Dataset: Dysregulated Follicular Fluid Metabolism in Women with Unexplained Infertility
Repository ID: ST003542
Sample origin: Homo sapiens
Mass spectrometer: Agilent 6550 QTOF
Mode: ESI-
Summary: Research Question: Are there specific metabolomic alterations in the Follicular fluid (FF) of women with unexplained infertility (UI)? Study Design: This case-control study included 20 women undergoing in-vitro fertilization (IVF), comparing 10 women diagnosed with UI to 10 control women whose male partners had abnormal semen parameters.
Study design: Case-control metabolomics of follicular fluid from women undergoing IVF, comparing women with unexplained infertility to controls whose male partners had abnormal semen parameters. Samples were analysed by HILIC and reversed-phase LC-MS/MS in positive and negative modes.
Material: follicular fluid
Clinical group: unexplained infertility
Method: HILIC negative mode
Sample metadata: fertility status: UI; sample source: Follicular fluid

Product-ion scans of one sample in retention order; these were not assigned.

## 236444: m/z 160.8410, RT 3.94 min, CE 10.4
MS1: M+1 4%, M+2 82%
"160.8415","100"
"116.9266","47"
"118.0304","40"
"119.0265","19"

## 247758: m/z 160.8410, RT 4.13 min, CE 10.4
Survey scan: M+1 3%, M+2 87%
"160.8382","100"
"118.9890","18"
"118.0262","14"

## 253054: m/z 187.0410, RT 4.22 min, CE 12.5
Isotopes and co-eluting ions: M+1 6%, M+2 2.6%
"115.0196","100"
"187.0393","51"
"116.0238","9"
"116.0110","3"
"115.9823","3"
"117.0257","3"
"143.0529","2"

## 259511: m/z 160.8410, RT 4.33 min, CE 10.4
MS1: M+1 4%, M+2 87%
"160.8415","100"
"118.0298","17"
"102.9915","14"
"121.0240","9"

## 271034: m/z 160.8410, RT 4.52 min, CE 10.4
"120.9336","100"
"119.0081","62"
"158.0180","38"

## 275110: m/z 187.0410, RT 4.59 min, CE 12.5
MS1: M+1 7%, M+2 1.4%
"115.0197","100"
"187.0415","39"
"100.9689","7"
"143.9640","7"
"100.0612","5"
"116.0250","5"
"117.0224","5"
"119.9786","4"
"127.0471","3"
"144.9656","3"
"161.0130","2"
"118.9886","1"
"114.9297","1"

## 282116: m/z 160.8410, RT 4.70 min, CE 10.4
"160.8405","100"
"118.0309","38"
"129.8576","31"
"120.9302","18"
"124.8713","9"
"143.8457","7"
"125.8850","5"

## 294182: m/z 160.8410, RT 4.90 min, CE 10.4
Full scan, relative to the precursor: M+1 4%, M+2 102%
"160.8425","100"
"104.9765","20"
"103.0402","20"
"120.9264","15"
"132.9752","13"
"120.8849","13"
"104.0314","12"
"128.8690","10"

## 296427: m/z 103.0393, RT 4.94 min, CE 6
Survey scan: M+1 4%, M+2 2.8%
"103.0397","100"

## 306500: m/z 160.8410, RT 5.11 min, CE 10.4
"129.8506","100"
"129.8667","87"

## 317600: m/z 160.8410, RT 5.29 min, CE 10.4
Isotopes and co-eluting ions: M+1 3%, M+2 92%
"160.8448","100"
"125.8694","26"

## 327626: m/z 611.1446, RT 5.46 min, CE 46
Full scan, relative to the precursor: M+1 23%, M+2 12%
"143.0463","100"
"128.0352","40"
"143.0281","36"
"179.0469","21"
"210.0868","17"
"160.0061","12"
"177.0349","11"
"167.0437","10"
"272.0850","10"
"254.0791","9"
"306.0761","9"
"123.0540","8"
"166.0974","8"
"254.0539","7"
"141.0637","7"
"127.0518","7"
"198.0824","6"
"127.0410","6"
"197.0607","5"
"144.0488","5"
"116.0166","5"
"180.0498","5"
"193.0625","5"
"146.0379","5"
"167.0852","5"
"105.9916","5"
"288.0667","5"
"101.0740","5"
"179.0257","4"
"159.9789","4"
"186.0614","4"
"175.0076","4"
"151.0521","4"
"123.0377","4"
"153.0634","4"
"168.0838","4"

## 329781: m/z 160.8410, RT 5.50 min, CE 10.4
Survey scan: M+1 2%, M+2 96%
"160.8412","100"
"118.0297","53"
"141.9931","10"

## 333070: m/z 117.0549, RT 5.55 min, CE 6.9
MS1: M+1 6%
"117.0529","100"
"100.9059","49"

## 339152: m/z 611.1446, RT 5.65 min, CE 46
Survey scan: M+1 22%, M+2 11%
"143.0457","100"
"128.0334","60"
"210.0881","18"
"160.0071","17"
"179.0443","15"
"135.0488","13"
"272.0887","12"
"179.0233","11"
"166.0980","10"
"146.0468","9"
"171.0260","9"
"159.9821","9"
"211.0901","8"
"141.0529","8"
"129.0239","7"
"273.0658","7"
"185.0336","7"
"254.0808","7"
"129.0397","6"
"116.0149","6"
"151.0275","6"
"199.0527","5"
"273.0902","5"
"167.0799","5"
"123.0518","5"
"101.0688","5"
"100.0013","5"
"272.0566","5"
"167.0351","5"
"125.0375","5"
"144.0459","4"
"152.0673","4"
"155.0526","4"
"286.0063","4"
"154.0687","4"
"185.0503","4"

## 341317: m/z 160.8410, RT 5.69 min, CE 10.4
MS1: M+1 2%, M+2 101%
"160.8400","100"
"118.0262","21"
"105.0198","13"

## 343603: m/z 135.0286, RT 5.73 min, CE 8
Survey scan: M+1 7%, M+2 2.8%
"134.8654","100"
"134.8438","69"
"135.0312","52"
"135.0087","13"

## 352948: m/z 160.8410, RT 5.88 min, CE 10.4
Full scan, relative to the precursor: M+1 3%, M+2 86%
"160.8417","100"
"135.0073","26"
"120.0472","25"
"119.0498","19"
"118.0300","6"

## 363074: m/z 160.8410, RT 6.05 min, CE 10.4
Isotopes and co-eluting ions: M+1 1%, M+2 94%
"160.8430","100"
"160.8117","22"
"161.2561","10"

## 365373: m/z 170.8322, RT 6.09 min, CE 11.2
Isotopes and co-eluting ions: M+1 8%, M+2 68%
"170.8318","100"
"115.0221","22"
"134.8489","13"
"101.0061","13"
"105.0290","9"
"112.0807","8"

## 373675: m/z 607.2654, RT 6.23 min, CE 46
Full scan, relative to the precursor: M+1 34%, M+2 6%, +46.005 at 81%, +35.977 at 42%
"211.0619","100"
"137.0240","88"
"143.0471","56"
"167.0698","43"
"152.0473","36"
"167.0506","35"
"181.0153","35"
"211.0368","31"
"182.0211","29"
"128.0322","22"
"180.9892","18"
"592.2460","17"
"138.0300","17"
"122.0009","16"
"380.1703","16"
"254.0863","15"
"152.0246","13"
"137.9958","12"
"153.0542","12"
"179.0499","12"
"197.0440","12"
"111.0554","10"
"286.0513","9"
"380.0983","9"
"249.1025","9"
"288.0952","9"
"160.0023","9"
"577.1768","8"
"159.9774","8"
"112.0308","8"
"177.0171","8"
"198.0768","8"
"208.0378","8"
"259.0554","8"
"347.1324","7"
"166.0906","7"

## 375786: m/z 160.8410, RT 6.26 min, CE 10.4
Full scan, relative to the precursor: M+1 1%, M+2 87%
"100.5634","100"

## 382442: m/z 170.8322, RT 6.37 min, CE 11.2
"170.8338","100"
"133.0076","31"
"111.0446","31"
"124.9634","25"
"102.9872","25"
"142.9907","22"
"136.9394","20"
"130.9652","17"
"130.0166","14"
"136.8334","14"
"102.9730","12"
"111.0693","11"
"103.0084","2"

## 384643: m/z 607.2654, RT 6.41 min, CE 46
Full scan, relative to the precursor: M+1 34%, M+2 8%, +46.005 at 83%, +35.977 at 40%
"137.0249","100"
"167.0687","59"
"181.0146","45"
"211.0602","45"
"211.0379","24"
"143.0458","22"
"152.0420","19"
"254.0791","17"
"138.0285","16"
"137.9973","15"
"153.0526","12"
"197.0469","12"
"153.0687","11"
"196.0299","11"
"179.0460","10"
"168.0070","9"
"212.0538","9"
"128.0307","9"
"577.1642","8"
"121.9767","8"
"549.1801","8"
"578.2196","8"
"121.9974","8"
"180.9852","7"
"137.0525","7"
"168.0761","7"
"380.1079","7"
"380.1376","7"
"250.0944","7"
"168.0517","7"
"184.0794","7"
"235.0822","7"
"182.0224","6"
"210.0748","6"
"592.1378","6"
"380.1717","6"

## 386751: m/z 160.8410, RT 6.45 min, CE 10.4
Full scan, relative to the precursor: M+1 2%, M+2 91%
"160.8418","100"
"118.0309","17"

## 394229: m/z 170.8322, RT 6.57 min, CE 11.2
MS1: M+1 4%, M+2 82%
"170.8307","100"
"130.9673","36"
"136.8477","31"
"134.8611","26"
"154.9350","25"
"156.0198","24"
"127.0859","22"
"136.9353","15"
"129.0496","10"

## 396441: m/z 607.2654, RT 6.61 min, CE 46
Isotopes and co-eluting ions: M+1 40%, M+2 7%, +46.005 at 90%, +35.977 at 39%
"137.0248","100"
"167.0703","59"
"211.0605","45"
"152.0465","33"
"181.0129","31"
"380.1740","21"
"143.0469","19"
"577.2177","17"
"137.9962","15"
"167.0437","15"
"168.0765","15"
"138.0285","14"
"592.2458","14"
"128.0340","14"
"213.1036","12"
"153.0544","12"
"251.1192","12"
"380.1522","12"
"196.0341","11"
"211.0208","10"
"212.0608","10"
"143.0276","9"
"197.0344","9"
"272.0911","9"
"349.1579","8"
"184.0095","8"
"166.9924","8"
"121.0185","8"
"111.0199","8"
"141.0369","7"
"123.0081","7"
"179.0376","7"
"304.1310","7"
"174.9823","7"
"169.0789","6"
"348.1139","6"

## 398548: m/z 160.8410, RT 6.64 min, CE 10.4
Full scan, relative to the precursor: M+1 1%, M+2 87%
"160.8430","100"
"118.0070","28"
"145.8905","9"

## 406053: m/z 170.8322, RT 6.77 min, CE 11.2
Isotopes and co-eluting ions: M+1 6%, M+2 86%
"170.8312","100"
"136.9359","45"
"136.8656","28"
"104.9969","16"
"113.9984","14"
"134.8590","12"
"142.9931","7"

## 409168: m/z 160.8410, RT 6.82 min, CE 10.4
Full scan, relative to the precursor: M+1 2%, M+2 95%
"160.8416","100"
"118.0308","19"

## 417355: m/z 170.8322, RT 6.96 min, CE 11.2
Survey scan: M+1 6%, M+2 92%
"170.8322","100"
"134.8534","42"
"111.0793","30"
"167.9653","16"
"130.9483","8"
"155.0914","8"
"153.1408","5"

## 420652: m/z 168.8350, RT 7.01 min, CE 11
"168.8369","100"
"134.8685","24"
"107.0321","15"
"132.8588","9"

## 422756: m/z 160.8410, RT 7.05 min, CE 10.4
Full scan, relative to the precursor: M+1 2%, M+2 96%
"160.8401","100"
"143.8453","51"
"118.0300","23"
"118.0184","16"

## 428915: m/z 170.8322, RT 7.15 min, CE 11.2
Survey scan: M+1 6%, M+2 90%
"170.8342","100"
"115.0373","25"
"115.0492","13"
"154.9469","12"
"136.9273","10"
"103.0296","8"
"136.8701","6"

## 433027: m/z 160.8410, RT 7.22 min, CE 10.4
"118.0187","100"
"142.8947","48"

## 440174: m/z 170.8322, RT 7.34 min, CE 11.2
"170.8345","100"
"104.9945","60"
"115.0384","32"
"136.8536","30"
"128.8595","12"
"117.8749","10"

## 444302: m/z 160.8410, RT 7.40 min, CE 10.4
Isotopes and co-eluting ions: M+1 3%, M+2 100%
"160.8444","100"
"118.0123","43"
"108.7839","31"
"124.4553","14"

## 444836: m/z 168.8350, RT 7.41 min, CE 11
"134.8543","100"
"168.8373","100"
"134.8372","82"
"136.8340","14"

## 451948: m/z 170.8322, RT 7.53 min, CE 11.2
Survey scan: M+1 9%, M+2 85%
"136.9115","100"
"115.0417","74"
"170.8333","56"
"155.0238","49"
"134.8651","25"
"136.8609","18"
"153.0159","10"

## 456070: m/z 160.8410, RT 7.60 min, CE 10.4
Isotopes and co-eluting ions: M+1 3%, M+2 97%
"160.8428","100"
"118.0226","29"
